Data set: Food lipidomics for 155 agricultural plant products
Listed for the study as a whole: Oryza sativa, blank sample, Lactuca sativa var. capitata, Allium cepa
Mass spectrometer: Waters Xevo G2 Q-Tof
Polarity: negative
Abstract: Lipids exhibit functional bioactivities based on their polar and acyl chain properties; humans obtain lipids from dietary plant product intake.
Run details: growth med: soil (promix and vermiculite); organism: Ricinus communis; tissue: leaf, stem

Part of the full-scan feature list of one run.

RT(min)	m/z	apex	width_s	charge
7.55	734.6148	2.4e2	3	-
7.55	110.0396	2.4e2	2	-
7.55	800.5350	2.0e2	3	-
7.55	1449.9422	2.2e2	2	-
7.55	1447.9587	2.2e2	2	-
7.55	602.4867	2.2e2	2	-
7.56	197.8072	7.6e2	2	-
7.56	672.4763	5.5e2	3	-
7.56	286.7548	3.2e2	3	-
7.56	673.4802	6.8e2	7	-
7.56	199.8038	5.6e2	9	-
7.56	670.4648	4.3e2	2	-
7.57	990.8015	5.7e2	2	-
7.57	937.5476	5.4e2	2	1
7.57	226.8974	2.6e2	1	-
7.57	164.8376	2.0e2	3	-
7.57	939.5309	3.3e2	2	-
7.58	135.0469	4.5e2	1	-
7.58	121.0376	2.4e2	2	-
7.58	106.0406	2.4e2	2	-
7.58	195.8134	6.4e2	4	-
7.58	139.0088	2.8e2	2	-
7.58	670.4421	2.3e2	2	-
7.58	320.7135	6.5e2	1	-
7.58	158.8934	2.0e2	2	-
7.59	144.8812	6.7e2	6	-
7.59	672.4641	5.4e2	5	-
7.59	134.0378	2.4e2	4	-
7.60	221.8456	3.2e2	2	-
7.60	695.4641	8.6e2	4	-
7.60	137.0369	2.0e2	2	-
7.61	142.8823	4.7e2	3	-
7.61	990.7827	1.9e2	2	-
7.61	699.4979	4.9e2	6	1
7.61	121.0266	2.2e2	3	-
7.61	116.9294	3.3e2	2	-
7.61	952.5233	1.9e2	3	-
7.62	693.4559	5.9e2	7	-
7.62	137.0284	3.1e2	2	-
7.62	747.5980	2.8e2	2	-
7.62	951.5003	2.0e2	4	-
7.62	146.9683	4.0e2	1	-
7.63	299.2007	7.0e2	6	-
7.63	697.4822	6.9e2	5	-
7.63	669.4510	7.4e2	5	-
7.63	142.8789	3.9e2	2	-
7.63	698.4768	2.6e2	2	-
7.64	1524.1524	4.4e2	2	-
7.64	536.4443	3.4e2	3	-
7.65	732.4503	2.3e2	1	-
7.65	694.4527	2.6e2	4	-
7.66	320.7193	4.4e2	4	-
7.66	696.4655	3.5e2	2	-
7.66	122.0372	2.3e2	2	-
7.66	300.2083	3.4e2	1	-
7.66	139.0078	1.9e2	4	-
7.67	255.8211	2.3e2	3	-
7.67	952.5137	2.2e2	3	-
7.67	148.0506	2.4e2	3	-
7.68	802.5607	2.2e2	4	-
7.68	746.6016	5.7e2	4	-
7.68	747.6094	5.6e2	2	-
7.69	219.8438	4.0e2	2	-
7.69	187.9432	2.7e2	5	-
7.69	762.4907	2.1e2	2	-
7.69	869.5506	3.1e2	3	-
7.69	144.8837	6.0e2	2	-
7.69	138.0183	4.6e2	2	-
7.69	748.6115	4.2e2	3	-
7.69	121.0422	2.9e2	2	-
7.69	697.4944	2.6e2	2	-
7.70	195.8112	7.7e2	4	-
7.70	951.5290	2.1e2	3	-
7.70	134.0366	2.0e2	2	-
7.71	695.4722	6.9e2	3	-
7.71	299.2004	6.4e2	3	-
7.71	162.8365	3.4e2	2	-
7.71	939.5309	2.9e2	2	-
7.71	1562.1424	1.9e2	2	-
7.71	107.0272	3.4e2	3	-
7.71	322.7153	3.7e2	4	-
7.72	1524.1620	3.1e2	2	-
7.73	109.0393	6.9e2	1	-
7.73	1525.1546	3.2e2	1	-
7.74	672.4709	5.6e2	6	-
7.74	696.4690	3.5e2	3	-
7.74	159.9785	3.3e2	4	-
7.74	758.4571	2.9e2	3	-
7.75	299.2052	8.5e2	4	-
7.75	699.5046	3.8e2	5	-
7.75	156.9774	2.1e2	2	-
7.75	159.8956	1.9e2	2	-
7.75	142.8777	4.0e2	2	-
7.75	123.0558	2.9e2	3	-
7.76	951.5144	5.3e2	2	-
7.76	134.0383	2.8e2	2	-
7.77	693.4597	3.3e2	2	-
7.77	670.4593	2.4e2	3	-
7.77	672.4743	5.9e2	1	-
7.77	101.9336	4.2e2	1	-
7.77	146.9657	3.4e2	2	-
7.77	938.5454	2.0e2	2	-
7.78	109.0425	7.4e2	3	-
7.78	862.6811	6.9e2	3	1
7.78	187.9406	3.4e2	3	-
7.78	756.4523	2.9e2	4	1
7.78	120.0595	2.7e2	4	-
7.78	219.8451	6.6e2	8	-
7.78	144.8810	4.5e2	6	-
7.78	1053.8273	4.2e2	3	-
7.78	221.8436	4.0e2	3	-
7.79	322.7136	6.9e2	3	-
7.79	697.4794	5.7e2	9	-
7.79	615.4953	3.3e2	3	-
7.79	148.0558	3.3e2	3	-
7.81	432.6271	2.1e2	6	-
7.83	952.5069	2.9e2	3	1
7.84	695.4596	7.5e2	4	-
7.85	672.4614	5.2e2	4	-
7.85	142.8806	3.7e2	3	-
7.85	670.4478	2.6e2	4	-
7.86	698.4818	5.0e2	3	1
7.86	144.8857	4.1e2	7	-
7.86	255.8226	2.8e2	6	-
7.86	286.7577	2.6e2	6	-
7.86	182.8344	2.0e2	4	-
7.87	669.4507	6.8e2	17	1
7.87	146.8749	5.2e2	4	-
7.87	127.0506	2.7e2	3	-
7.87	795.6299	2.2e2	3	-
7.87	951.5075	1.9e2	4	-
7.89	199.8087	7.5e2	5	-
7.89	694.4554	2.5e2	5	-
7.89	300.2113	2.0e2	4	-
7.91	696.4713	2.5e2	5	-
7.93	937.5319	7.6e2	1	-
7.94	693.4483	3.7e2	3	-
7.94	119.0269	2.5e2	3	-
7.94	219.8446	7.2e2	1	-
7.94	142.8825	4.2e2	3	-
7.94	107.0260	2.7e2	3	-
7.95	221.8450	4.7e2	3	-
7.95	834.5583	2.1e2	2	-
7.95	101.9326	2.0e2	2	-
7.95	320.7149	4.1e2	2	-
7.96	696.4608	2.8e2	4	-
7.96	106.0427	2.2e2	2	-
7.97	697.4811	4.3e2	5	-
7.97	159.9779	3.6e2	2	-
7.97	971.7835	3.3e2	5	-
7.97	136.0534	2.0e2	2	-
7.97	734.4641	2.5e2	2	-
7.97	1019.8286	2.3e2	2	-
7.97	670.4596	2.0e2	3	-
7.97	119.9485	2.0e2	2	-
7.97	1018.8405	3.2e2	1	-
7.98	121.0387	2.2e2	1	-
7.98	952.4922	2.2e2	2	-
7.99	195.8125	7.3e2	11	-
7.99	106.0349	3.6e2	2	-
7.99	129.0215	3.0e2	2	-
7.99	150.0686	2.7e2	2	-
8.00	693.4431	4.9e2	10	-
8.00	834.5662	2.3e2	4	-
8.00	106.0421	2.7e2	3	-
8.00	187.9399	2.2e2	4	-
8.01	243.9490	2.0e2	2	-
8.02	695.4643	8.5e2	8	-
8.02	300.2011	2.6e2	3	-
8.02	101.9365	2.4e2	3	-
8.02	197.8080	8.8e2	4	-
8.02	134.0392	2.8e2	1	-
8.02	699.4904	4.5e2	5	-
8.03	1018.8172	4.8e2	1	-
8.03	123.0542	3.2e2	3	-
8.04	670.4517	3.1e2	2	-
8.04	107.0281	4.9e2	2	-
8.04	142.8837	4.5e2	4	-
8.04	673.4864	3.3e2	2	-
8.05	906.7357	3.6e2	3	-
8.05	159.9841	3.4e2	2	-
8.05	322.7149	3.6e2	4	-
8.05	549.5597	4.5e2	6	-
8.05	697.4806	4.2e2	2	-
8.05	300.2057	2.7e2	3	-
8.05	182.8423	2.2e2	2	-
8.05	134.0375	2.1e2	2	-
8.06	697.4702	4.4e2	4	-
8.06	749.6086	3.8e2	4	-
8.06	696.4703	3.5e2	2	-
8.06	143.8653	4.2e2	2	-
8.07	221.8425	3.6e2	4	-
8.07	749.6269	3.6e2	2	-
8.08	243.9488	6.6e2	2	-
8.08	257.8179	3.9e2	2	-
8.08	123.0591	3.0e2	2	-
8.09	199.8045	7.5e2	3	-
8.09	299.2058	6.9e2	2	-
8.10	673.4691	3.5e2	4	-
8.10	159.9771	3.0e2	2	-
